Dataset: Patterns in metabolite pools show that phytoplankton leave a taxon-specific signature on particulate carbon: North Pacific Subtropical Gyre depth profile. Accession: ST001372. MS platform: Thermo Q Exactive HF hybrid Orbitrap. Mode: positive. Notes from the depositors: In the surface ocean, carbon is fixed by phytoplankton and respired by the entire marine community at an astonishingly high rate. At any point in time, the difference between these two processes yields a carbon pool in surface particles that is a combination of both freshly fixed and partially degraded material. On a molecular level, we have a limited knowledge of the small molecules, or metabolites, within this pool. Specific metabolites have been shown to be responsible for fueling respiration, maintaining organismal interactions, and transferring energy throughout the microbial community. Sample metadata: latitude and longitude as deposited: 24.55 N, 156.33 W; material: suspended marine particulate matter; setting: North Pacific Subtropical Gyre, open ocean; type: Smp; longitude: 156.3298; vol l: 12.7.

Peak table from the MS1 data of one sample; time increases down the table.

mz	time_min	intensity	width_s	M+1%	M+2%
195.123	8.00	1.5e5	4	-	-
141.047	8.00	6.9e4	2	-	-
156.991	8.01	1.6e5	7	-	-
216.094	8.01	4.9e4	40	-	-
192.062	8.02	6.7e5	1	-	-
182.033	8.02	6.2e5	1	-	-
125.038	8.02	3.5e5	1	-	-
165.068	8.02	3.3e5	1	-	-
115.557	8.02	2.9e5	1	-	-
141.051	8.02	2.5e5	1	-	-
94.545	8.02	2.1e5	1	-	-
192.565	8.02	4.7e4	3	-	-
149.023	8.03	6.2e5	6	8	-
223.097	8.03	4.3e5	4	12	-
177.055	8.03	3.0e5	4	10	-
261.128	8.03	5.6e4	3	-	-
190.050	8.03	1.3e5	6	-	-
195.123	8.03	1.2e5	1	-	-
227.164	8.03	6.9e4	4	-	-
131.035	8.03	6.5e4	2	-	-
272.222	8.03	4.9e4	3	-	-
136.062	8.06	6.3e5	1	5	-
195.123	8.06	2.2e5	1	-	-
141.047	8.06	1.9e5	1	-	-
127.039	8.06	1.6e5	1	-	-
215.164	8.06	8.5e4	2	-	-
183.140	8.06	4.5e4	5	-	-
185.190	8.06	4.4e4	5	-	-
203.201	8.07	5.7e4	3	-	-
95.050	8.08	2.7e5	4	-	-
195.123	8.08	1.3e5	1	-	-
131.035	8.08	6.8e4	3	-	-
179.107	8.08	4.7e4	40	-	-
433.222	8.10	1.5e5	3	26	-
331.191	8.10	8.1e4	3	22	-
450.249	8.10	6.4e4	3	34	-
156.991	8.11	1.6e5	8	-	-
136.062	8.12	5.1e5	2	-	-
141.047	8.12	1.6e5	1	-	-
195.123	8.13	1.3e5	3	-	-
241.216	8.15	4.4e4	3	-	-
195.123	8.16	1.2e5	3	-	-
183.140	8.16	4.5e4	4	-	-
424.327	8.16	4.3e4	6	-	-
181.159	8.17	4.1e4	3	-	-
331.248	8.20	3.9e4	5	-	-
127.039	8.21	1.8e5	1	-	-
188.563	8.21	1.4e5	7	-	-
105.043	8.21	4.0e4	4	-	-
95.050	8.22	3.5e5	9	-	-
195.123	8.22	1.6e5	3	-	-
255.159	8.22	6.7e4	4	-	-
183.140	8.22	5.9e4	2	-	-
116.053	8.22	1.1e5	16	-	-
131.035	8.23	8.1e4	16	-	-
347.186	8.24	4.4e4	3	-	-
225.196	8.24	4.8e5	19	14	-
223.163	8.24	3.0e5	6	-	-
141.047	8.24	2.8e5	1	-	-
195.123	8.24	1.8e5	2	-	-
213.018	8.24	6.6e4	3	-	-
127.050	8.24	5.7e4	2	-	-
126.055	8.24	5.1e4	2	-	-
188.563	8.25	1.3e5	9	-	-
95.050	8.26	2.1e5	6	-	-
201.185	8.26	7.3e4	2	-	-
183.136	8.26	4.6e4	5	-	-
260.555	8.26	8.8e4	2	27	-
123.545	8.28	7.5e4	280	-	-
156.991	8.31	1.6e5	8	-	-
195.123	8.31	1.3e5	3	12	-
94.547	8.31	4.7e4	9	-	-
195.123	8.35	1.4e5	8	-	-
224.166	8.35	4.4e4	4	-	-
141.047	8.35	1.2e5	2	-	-
203.201	8.37	4.6e5	3	11	-
185.190	8.37	9.4e4	3	-	-
200.008	8.37	7.2e4	332	-	-
156.991	8.38	1.5e5	3	-	-
188.563	8.40	1.2e5	4	-	-
315.159	8.43	1.3e5	3	20	-
189.607	8.44	4.3e4	3	-	-
250.178	8.44	2.1e5	7	15	-
129.128	8.44	1.5e5	3	8	-
111.117	8.44	7.7e4	4	-	-
273.254	8.45	2.8e5	7	17	-
304.690	8.45	1.4e5	251	-	-
234.204	8.45	1.1e5	7	-	-
211.169	8.45	7.3e4	9	-	-
229.180	8.45	7.0e4	7	-	-
193.159	8.46	4.9e4	8	-	-
188.564	8.47	1.5e5	2	-	-
156.991	8.47	1.6e5	2	-	-
131.035	8.48	8.4e4	13	-	-
195.123	8.49	1.9e5	4	9	-
141.047	8.49	1.5e5	2	-	-
127.039	8.49	1.2e5	2	-	-
231.116	8.49	9.0e4	2	-	-
213.149	8.49	3.9e4	9	-	-
95.050	8.50	2.9e5	19	7	-
188.564	8.50	1.4e5	3	-	-
156.991	8.51	1.6e5	1	-	-
167.102	8.53	1.3e5	3	17	-
213.196	8.53	6.0e5	2	13	-
187.615	8.53	1.9e5	3	17	-
173.167	8.53	6.7e4	3	-	-
528.375	8.53	5.6e4	5	-	-
156.991	8.54	1.5e5	4	-	-
175.088	8.54	6.6e4	3	-	-
276.015	8.54	4.2e4	6	-	-
188.563	8.55	1.5e5	6	-	-
440.286	8.55	1.6e5	4	24	-
269.211	8.56	5.1e4	8	-	-
349.194	8.57	8.6e4	4	22	-
258.206	8.57	4.6e4	3	-	-
189.607	8.57	4.9e4	3	-	-
199.169	8.58	2.4e5	4	11	-
217.180	8.58	1.1e5	4	-	-
111.117	8.58	9.5e4	4	-	-
284.041	8.58	6.7e4	11	-	-
216.096	8.60	6.9e4	36	-	-
396.275	8.61	3.9e4	3	-	-
311.185	8.61	3.3e5	3	18	-
356.243	8.61	1.0e5	3	22	-
191.179	8.61	8.6e4	4	17	-
203.604	8.61	8.5e4	2	-	-
343.227	8.61	7.4e4	3	-	-
153.127	8.61	4.9e4	8	-	-
317.196	8.61	4.8e4	2	-	-
209.190	8.62	2.4e5	4	16	-
250.217	8.62	7.6e4	3	19	-
245.175	8.62	4.2e4	2	-	-
135.117	8.62	4.2e4	4	-	-
365.175	8.62	4.1e4	2	-	-
271.003	8.63	4.8e4	9	-	-
412.166	8.63	3.7e5	2	29	3
188.563	8.64	1.5e5	8	-	-
195.123	8.65	1.5e5	2	-	-
94.546	8.65	8.3e4	11	-	-
141.047	8.67	1.0e5	2	-	-
195.123	8.67	1.2e5	2	-	-
343.296	8.68	1.4e5	3	20	-
351.217	8.69	5.8e4	3	27	-
201.589	8.69	5.7e4	3	31	-
94.546	8.70	8.5e4	7	-	-
277.180	8.72	5.1e4	3	-	-
195.123	8.74	1.4e5	4	-	-
432.238	8.75	6.1e4	3	29	-
188.563	8.76	1.2e5	3	-	-
95.050	8.76	2.4e5	14	-	-
195.123	8.76	1.3e5	1	-	-
178.991	8.77	8.7e4	622	-	-
229.180	8.78	4.8e4	4	-	-
351.217	8.78	4.1e4	3	-	-
396.275	8.79	5.1e4	3	-	-
368.243	8.79	3.9e4	3	-	-
195.102	8.80	1.7e5	17	15	-
167.070	8.80	5.2e4	18	-	-
213.185	8.80	4.1e4	3	-	-
231.116	8.81	7.1e4	1	-	-
94.546	8.83	7.5e4	3	-	-
188.563	8.84	1.4e5	5	-	-
136.062	8.86	3.8e5	3	-	-
141.047	8.86	1.2e5	1	-	-
184.037	8.87	3.9e4	296	-	-
188.563	8.89	1.2e5	3	-	-
94.546	8.89	7.9e4	7	-	-
295.190	8.89	5.5e4	3	-	-
351.217	8.91	8.6e4	3	20	-
127.039	8.92	4.2e5	1	-	-
141.047	8.92	3.5e5	1	-	-
95.050	8.92	3.0e5	2	-	-
195.123	8.92	1.8e5	9	-	-
126.055	8.92	1.1e5	1	-	-
110.060	8.92	9.5e4	2	-	-
111.044	8.92	8.4e4	1	-	-
96.045	8.92	7.3e4	1	-	-
271.227	8.92	7.3e4	6	-	-
191.179	8.92	6.4e4	6	-	-
112.076	8.92	5.5e4	1	-	-
98.060	8.92	5.2e4	1	-	-
253.216	8.92	4.9e4	2	-	-
105.044	8.92	4.2e4	2	-	-
419.243	8.94	4.0e4	3	-	-
188.563	8.95	1.2e5	3	-	-
135.097	8.96	3.5e5	3	13	-
192.096	8.96	3.3e5	3	10	-
359.243	8.96	3.2e5	3	26	-
313.179	8.96	1.4e5	3	-	-
193.102	8.96	1.1e5	3	-	-
268.179	8.96	8.3e4	3	-	-
134.090	8.96	7.0e4	3	-	-
307.096	8.97	1.4e5	3	16	-
215.201	8.97	9.7e4	3	-	-
360.311	8.97	6.4e4	5	25	-
197.190	8.97	6.4e4	4	-	-
231.138	8.97	5.0e4	3	-	-
332.280	8.97	7.6e4	6	35	-
255.232	8.97	7.4e4	3	-	-
337.235	8.97	4.8e4	5	26	-
358.237	8.97	4.0e4	3	-	-
156.991	8.98	1.5e5	3	-	-
188.563	8.98	1.1e5	2	-	-
95.050	9.00	3.0e5	4	-	-
127.039	9.00	1.1e5	1	-	-
213.018	9.00	5.7e4	3	-	-
94.546	9.01	7.9e4	9	-	-
94.547	9.03	7.7e4	6	-	-
291.123	9.04	4.7e4	3	-	-
141.047	9.04	7.8e4	5	-	-
123.046	9.05	1.9e5	295	-	-
199.988	9.06	7.1e5	9	-	-
186.222	9.06	4.0e4	4	-	-
230.248	9.07	5.9e4	4	-	-
188.563	9.07	9.5e4	3	-	-
94.546	9.07	7.8e4	6	-	-
156.991	9.08	1.6e5	13	-	-
417.227	9.08	5.7e4	3	36	-
319.154	9.09	4.3e4	3	-	-
199.988	9.10	6.8e5	3	-	-
127.039	9.10	2.2e5	1	-	-
327.008	9.10	1.2e5	5	-	-
329.005	9.10	1.0e5	6	-	-
105.043	9.10	9.3e4	3	-	-
209.154	9.10	4.7e4	4	-	-
272.222	9.11	1.2e5	3	17	-
254.211	9.11	5.7e4	3	-	-
188.563	9.12	1.1e5	5	-	-
376.260	9.13	1.3e5	3	26	-
393.286	9.13	1.2e5	3	27	-
421.317	9.13	9.9e4	3	28	-
95.050	9.14	2.2e5	5	-	-
498.328	9.14	1.2e5	4	30	-
351.217	9.14	6.7e4	3	-	-
396.275	9.14	6.4e4	3	-	-
368.243	9.14	5.4e4	3	-	-
127.039	9.15	3.5e5	1	-	-
141.047	9.15	3.4e5	1	-	-
195.123	9.15	2.2e5	31	-	-
231.116	9.15	1.2e5	1	-	-
126.055	9.15	1.1e5	1	-	-
104.071	9.15	9.0e4	2	-	-
94.546	9.15	8.5e4	5	-	-
111.044	9.15	8.2e4	2	-	-
180.159	9.15	7.2e4	1	-	-
124.039	9.15	7.1e4	3	-	-
96.045	9.15	5.8e4	2	-	-
110.060	9.15	5.4e4	2	-	-
99.045	9.15	5.1e4	1	-	-
112.076	9.15	4.6e4	2	-	-
131.035	9.17	1.0e5	39	-	-
94.546	9.18	7.9e4	5	-	-
334.234	9.21	6.2e4	3	-	-
311.158	9.21	4.3e4	3	-	-
295.190	9.22	2.6e5	3	19	-
208.099	9.22	9.5e4	3	29	-
417.227	9.22	9.3e4	3	26	-
228.612	9.22	8.0e4	3	19	-
289.176	9.22	6.9e4	3	-	-
304.152	9.22	4.0e4	3	-	-
127.039	9.25	2.3e5	1	-	-
95.050	9.25	2.3e5	11	-	-
105.043	9.25	1.0e5	2	-	-
141.047	9.25	7.0e4	2	-	-
96.045	9.25	5.8e4	1	-	-
209.077	9.25	9.8e4	66	-	-
188.563	9.26	1.6e5	7	-	-
156.991	9.26	1.6e5	3	-	-
131.035	9.26	9.4e4	3	-	-
94.546	9.26	9.1e4	7	-	-
216.096	9.26	6.5e4	44	-	-
167.999	9.27	1.1e5	518	-	-
274.090	9.27	5.5e4	15	26	-
186.185	9.29	3.4e5	3	11	-
351.217	9.29	1.2e5	3	20	-
333.206	9.29	1.3e5	3	24	-
368.243	9.29	4.8e4	3	-	-
216.096	9.31	6.4e4	10	-	-
94.546	9.31	1.0e5	7	-	-
188.563	9.32	1.6e5	4	-	-
156.991	9.32	1.5e5	5	-	-
199.988	9.33	7.0e5	10	-	-
229.216	9.33	5.8e4	4	-	-
419.243	9.36	1.9e5	2	26	-
188.563	9.36	1.2e5	1	-	-
436.270	9.36	9.2e4	2	25	-
401.232	9.37	4.0e4	3	-	-
227.201	9.37	4.0e4	3	-	-
156.991	9.37	1.5e5	11	-	-
95.050	9.38	2.0e5	2	-	-
188.563	9.38	1.4e5	17	-	-
141.047	9.38	8.7e4	1	-	-
243.196	9.40	5.1e4	3	-	-
199.988	9.41	6.9e5	30	-	-
173.030	9.41	1.4e5	436	-	-
452.322	9.43	5.2e4	3	25	-
94.547	9.43	9.9e4	10	-	-
165.983	9.45	8.3e4	560	-	-
290.638	9.48	1.0e5	3	32	-
355.227	9.48	8.2e4	3	31	-
288.290	9.48	6.6e4	3	-	-
136.062	9.48	5.9e5	1	-	-
141.047	9.48	2.1e5	2	-	-
127.039	9.48	1.4e5	1	-	-
231.116	9.48	7.2e4	1	-	-
298.625	9.48	5.1e4	3	-	-
126.055	9.48	4.4e4	1	-	-
94.547	9.49	8.8e4	7	-	-
299.258	9.50	4.5e4	6	-	-
239.128	9.51	5.4e4	3	-	-
308.280	9.52	4.2e4	9	-	-
95.050	9.53	2.3e5	8	-	-
291.253	9.53	4.2e4	8	-	-
211.169	9.53	4.2e4	12	-	-
295.191	9.53	4.0e4	3	-	-
419.243	9.54	5.0e5	3	25	4
401.232	9.54	7.8e4	3	25	-
417.227	9.55	3.9e4	3	-	-
94.546	9.56	8.2e4	7	-	-
352.306	9.56	5.9e4	8	26	-
231.232	9.56	5.0e4	3	-	-
136.062	9.57	5.8e5	1	-	-
127.039	9.57	2.4e5	1	-	-
141.047	9.57	2.1e5	1	-	-
95.050	9.57	2.0e5	6	-	-
96.045	9.57	5.6e4	1	-	-
111.044	9.57	5.5e4	2	-	-
110.060	9.57	4.7e4	2	-	-
123.551	9.58	6.8e4	226	-	-
297.243	9.58	4.5e4	5	-	-
94.547	9.59	9.0e4	6	-	-
223.064	9.60	5.6e4	4	-	-
229.216	9.60	4.1e4	3	-	-
124.544	9.61	2.4e5	395	-	-
288.290	9.62	7.0e4	3	-	-
436.270	9.62	5.2e4	3	25	-
556.370	9.63	7.1e4	4	30	-
251.164	9.63	4.2e4	4	-	-
156.991	9.63	1.4e5	10	-	-
94.546	9.63	1.0e5	5	-	-
94.547	9.67	9.3e4	6	-	-
275.164	9.68	5.2e4	3	-	-
257.154	9.68	4.6e4	3	-	-
90.009	9.68	3.9e4	7	-	-
95.050	9.70	1.5e5	3	-	-
256.227	9.70	5.7e4	6	-	-
325.201	9.71	5.3e4	3	-	-
321.131	9.74	1.6e5	4	20	-
188.563	9.74	1.1e5	8	-	-
337.105	9.74	8.3e4	3	18	-
308.280	9.74	6.1e4	3	-	-
216.096	9.74	5.3e4	15	-	-
313.235	9.74	4.7e4	3	-	-
291.253	9.74	4.2e4	3	-	-
95.050	9.74	2.5e5	3	-	-
127.039	9.74	1.2e5	1	-	-
149.060	9.74	9.0e4	4	-	-
216.095	9.77	4.9e4	7	-	-
94.546	9.77	9.8e4	8	-	-
304.285	9.77	5.0e4	3	-	-
140.011	9.78	1.1e5	296	-	-
141.047	9.78	9.3e4	1	-	-
231.116	9.78	7.7e4	1	-	-
180.159	9.78	4.9e4	3	-	-
267.172	9.79	1.8e5	3	12	-
98.985	9.79	1.4e5	205	-	-
315.196	9.79	4.1e4	3	-	-
312.230	9.79	3.9e4	3	-	-
188.564	9.80	1.1e5	7	-	-
474.210	9.80	4.4e4	4	25	-
291.253	9.82	5.9e4	3	-	-
313.235	9.82	5.9e4	4	-	-
308.280	9.83	6.3e4	3	-	-
299.034	9.83	4.9e4	3	-	-
156.991	9.83	1.3e5	3	-	-
136.062	9.84	3.6e5	3	-	-
95.050	9.84	1.3e5	4	-	-
141.047	9.84	1.1e5	1	-	-
94.546	9.86	9.4e4	11	-	-
204.138	9.86	8.0e4	4	-	-
267.172	9.89	4.0e5	3	13	-
312.230	9.89	6.0e4	3	-	-
216.096	9.89	5.2e4	9	-	-
127.039	9.90	4.6e5	1	-	-
141.047	9.90	3.4e5	1	-	-
200.201	9.90	3.1e5	3	11	-
95.050	9.90	2.0e5	2	-	-
126.055	9.90	1.3e5	2	-	-
96.045	9.90	1.2e5	1	-	-
110.060	9.90	1.1e5	2	-	-
213.018	9.90	8.3e4	2	-	-
98.061	9.90	6.4e4	1	-	-
112.076	9.90	6.1e4	1	-	-
128.071	9.90	4.6e4	2	-	-
105.043	9.90	4.2e4	3	-	-
99.045	9.90	4.1e4	2	-	-
199.988	9.92	6.1e5	8	-	-
188.563	9.92	1.2e5	11	-	-
95.050	9.92	1.1e5	3	-	-
216.095	9.93	4.9e4	13	-	-
